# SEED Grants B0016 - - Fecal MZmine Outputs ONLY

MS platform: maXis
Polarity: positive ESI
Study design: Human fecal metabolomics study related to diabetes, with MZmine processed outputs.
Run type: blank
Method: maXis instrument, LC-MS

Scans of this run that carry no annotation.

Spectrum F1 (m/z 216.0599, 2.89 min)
77.0391 <10>; 84.9586 <13>; 95.0484 <14>; 102.9696 <8>; 105.0326 <100>; 130.9338 <10>; 149.0139 <7>; 158.9261 <12>
160.9919 <26>; 174.0009 <16>; 174.9820 <15>; 179.0014 <39>; 194.9489 <9>; 197.0120 <64>; 198.9948 <38>; 200.9431 <10>

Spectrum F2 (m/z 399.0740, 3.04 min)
105.0321 <13>; 149.0591 <36>; 163.0760 <6>; 179.0022 <7>; 197.0112 <19>; 215.0228 <26>; 249.0435 <5>; 267.0526 <8>
270.9188 <5>; 285.0656 <8>; 308.9046 <5>; 337.1044 <100>; 338.1036 <16>; 371.0676 <5>

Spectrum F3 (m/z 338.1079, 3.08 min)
197.0087 <13>; 198.9953 <14>; 215.0202 <12>; 216.0250 <9>; 222.9434 <7>; 233.9667 <13>; 242.9216 <8>; 252.9129 <8>
258.8996 <10>; 258.9621 <64>; 259.9589 <8>; 276.9069 <15>; 276.9706 <17>; 290.8987 <10>; 292.9100 <8>; 294.9179 <57>
295.9212 <8>; 296.9154 <10>; 308.9063 <14>; 312.9284 <46>; 314.9286 <10>; 338.1074 <100>

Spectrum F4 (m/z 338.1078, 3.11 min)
84.9599 <7>; 105.0341 <7>; 179.0017 <11>; 198.9980 <12>; 215.0254 <6>; 233.9693 <11>; 241.0170 <10>; 250.9409 <9>
258.9630 <57>; 276.9066 <24>; 276.9770 <9>; 277.9745 <7>; 290.9033 <12>; 294.9210 <44>; 295.9177 <8>; 296.9141 <6>
308.9062 <11>; 312.9256 <44>; 313.9276 <7>; 314.9285 <8>; 336.1800 <7>; 338.1079 <100>

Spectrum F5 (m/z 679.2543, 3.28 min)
337.1050 <45>; 338.1075 <10>; 365.1363 <100>; 366.1400 <23>; 367.1395 <4>

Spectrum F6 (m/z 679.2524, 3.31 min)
337.1055 <53>; 338.1082 <12>; 339.1047 <2>; 365.1364 <100>; 366.1407 <28>; 367.1367 <2>; 622.0306 <3>

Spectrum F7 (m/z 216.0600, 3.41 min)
77.0385 <28>; 84.9611 <10>; 95.0490 <23>; 105.0342 <100>; 160.9915 <38>; 163.0281 <9>; 174.0011 <9>; 174.9832 <27>
179.0010 <56>; 193.9528 <10>; 194.9488 <13>; 197.0126 <84>; 198.9285 <10>; 198.9962 <57>; 200.9468 <10>; 201.9484 <10>

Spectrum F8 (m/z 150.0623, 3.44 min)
77.0387 <27>; 95.0490 <38>; 105.0345 <100>; 106.0384 <8>; 134.9412 <5>; 139.0268 <9>; 142.9880 <6>

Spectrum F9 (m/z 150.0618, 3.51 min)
77.0391 <24>; 95.0485 <26>; 105.0347 <100>; 106.0340 <9>; 139.0294 <5>

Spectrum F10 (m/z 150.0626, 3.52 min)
77.0372 <13>; 78.9982 <6>; 95.0486 <26>; 105.0341 <100>; 106.0373 <10>; 107.0369 <4>; 134.9417 <5>

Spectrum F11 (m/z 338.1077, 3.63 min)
105.0308 <12>; 149.0602 <6>; 215.0217 <20>; 233.9702 <7>; 250.9385 <8>; 258.8991 <6>; 258.9619 <37>; 276.9071 <11>
276.9725 <16>; 294.9159 <59>; 295.9153 <8>; 296.9165 <6>; 303.8856 <6>; 308.9031 <12>; 312.9295 <21>; 313.9319 <8>
317.9358 <7>; 338.1085 <100>

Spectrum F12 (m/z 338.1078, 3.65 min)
197.0135 <9>; 198.9964 <19>; 215.0203 <10>; 233.9650 <12>; 258.9030 <13>; 258.9618 <63>; 259.9617 <12>; 267.0553 <16>
270.9168 <13>; 270.9600 <9>; 276.9104 <24>; 276.9694 <18>; 294.9177 <53>; 295.9182 <11>; 297.8979 <9>; 308.9048 <11>
312.9308 <47>; 313.9302 <10>; 338.1081 <100>

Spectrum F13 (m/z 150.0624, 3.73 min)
77.0377 <19>; 95.0493 <23>; 105.0356 <100>; 106.0369 <10>; 133.9800 <5>; 139.0307 <7>

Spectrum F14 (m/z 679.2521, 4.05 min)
337.1053 <53>; 338.1098 <10>; 365.0926 <6>; 365.1356 <100>; 366.1422 <28>; 367.1432 <2>

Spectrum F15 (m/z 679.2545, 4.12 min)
337.1041 <47>; 338.1094 <13>; 365.1351 <100>; 366.1385 <27>; 367.1492 <4>

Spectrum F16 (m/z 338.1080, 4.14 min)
84.9580 <7>; 149.0568 <7>; 160.9926 <8>; 197.0107 <8>; 198.9992 <8>; 214.9178 <7>; 215.0201 <15>; 252.9139 <9>
258.9628 <33>; 260.9584 <8>; 276.9098 <16>; 276.9776 <20>; 290.8952 <12>; 294.9193 <35>; 295.9241 <7>; 308.9096 <9>
312.9264 <25>; 338.1077 <100>

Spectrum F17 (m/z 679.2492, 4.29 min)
337.1033 <58>; 338.1062 <11>; 365.1355 <100>; 366.1385 <21>; 367.1426 <3>

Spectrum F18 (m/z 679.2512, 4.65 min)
337.1040 <50>; 338.1063 <12>; 365.0456 <2>; 365.1352 <100>; 366.1378 <26>

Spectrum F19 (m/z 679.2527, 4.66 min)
337.1050 <55>; 338.1087 <11>; 365.1370 <100>; 366.1413 <26>; 367.1382 <2>

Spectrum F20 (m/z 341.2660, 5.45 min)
105.0343 <77>; 163.0748 <100>; 269.9175 <6>; 270.9190 <5>; 339.1115 <14>; 341.2646 <18>

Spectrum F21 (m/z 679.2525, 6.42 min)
337.1047 <57>; 338.1030 <12>; 365.0845 <6>; 365.1369 <100>; 366.1405 <23>; 367.1369 <4>

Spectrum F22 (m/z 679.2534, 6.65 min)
337.1043 <57>; 338.1066 <9>; 365.1356 <100>; 366.1402 <16>

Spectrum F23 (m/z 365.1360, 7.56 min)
158.9634 <7>; 300.8866 <11>; 365.1349 <100>

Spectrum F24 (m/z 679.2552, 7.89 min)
337.1055 <42>; 338.1105 <11>; 365.1355 <100>; 366.1393 <21>

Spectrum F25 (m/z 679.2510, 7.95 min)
337.1049 <47>; 338.1077 <7>; 365.1363 <100>; 366.1359 <13>; 677.4806 <4>

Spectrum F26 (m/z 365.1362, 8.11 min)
90.9760 <5>; 105.0317 <7>; 158.9626 <6>; 243.0986 <5>; 300.8867 <14>; 301.8834 <8>; 302.8827 <5>; 365.1357 <100>

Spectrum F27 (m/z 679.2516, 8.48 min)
337.0342 <4>; 337.1055 <64>; 338.1073 <12>; 365.1348 <100>; 366.1375 <24>

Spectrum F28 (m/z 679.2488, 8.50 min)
337.1039 <40>; 338.1065 <12>; 365.1346 <100>; 366.1387 <21>; 367.1454 <4>

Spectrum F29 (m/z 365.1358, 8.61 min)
90.9760 <16>; 105.0314 <5>; 158.9654 <16>; 243.0963 <8>; 300.8842 <14>; 365.1364 <100>

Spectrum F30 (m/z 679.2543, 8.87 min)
243.0978 <2>; 337.1042 <60>; 338.1078 <12>; 339.1106 <2>; 365.1354 <100>; 366.1384 <26>; 367.1394 <2>

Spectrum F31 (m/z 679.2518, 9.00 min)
226.9537 <3>; 337.1040 <57>; 338.1096 <9>; 365.1359 <100>; 366.1397 <22>

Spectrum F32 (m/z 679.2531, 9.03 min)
337.1044 <40>; 338.1054 <10>; 339.1159 <2>; 365.1365 <100>; 366.1392 <25>; 367.1412 <5>

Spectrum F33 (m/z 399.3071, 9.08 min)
135.0032 <6>; 337.1061 <15>; 338.1078 <4>; 397.2857 <4>; 397.3203 <4>; 399.3083 <100>

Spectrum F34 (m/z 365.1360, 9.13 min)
90.9771 <39>; 158.9647 <21>; 161.0187 <10>; 184.8871 <5>; 226.9511 <11>; 243.0969 <11>; 300.8817 <7>; 365.1359 <100>

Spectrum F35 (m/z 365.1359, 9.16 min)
90.9763 <37>; 158.9426 <3>; 158.9637 <15>; 161.0166 <4>; 226.9506 <8>; 243.0977 <3>; 300.8780 <5>; 365.1355 <100>

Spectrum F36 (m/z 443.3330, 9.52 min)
240.9185 <5>; 441.3204 <8>; 443.3354 <100>

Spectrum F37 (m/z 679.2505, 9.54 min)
158.9619 <2>; 226.9512 <4>; 270.9741 <2>; 337.1050 <53>; 338.1060 <8>; 365.1360 <100>; 366.1407 <23>; 367.1409 <2>

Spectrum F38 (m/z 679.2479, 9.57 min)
90.9766 <2>; 135.0017 <3>; 158.9642 <3>; 226.9501 <4>; 337.1049 <54>; 338.1072 <15>; 339.1164 <3>; 365.1359 <100>
366.1393 <32>; 367.1415 <4>

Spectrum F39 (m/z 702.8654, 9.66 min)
158.9630 <27>; 226.9505 <100>; 227.9525 <7>; 294.9352 <5>; 362.9297 <9>; 365.1393 <20>; 390.8591 <4>; 430.9091 <6>
644.0067 <19>

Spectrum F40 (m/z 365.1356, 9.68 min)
90.9759 <49>; 158.9633 <32>; 184.8888 <4>; 226.9505 <22>; 243.1032 <5>; 244.1021 <3>; 300.8877 <10>; 363.2109 <4>
365.1361 <100>
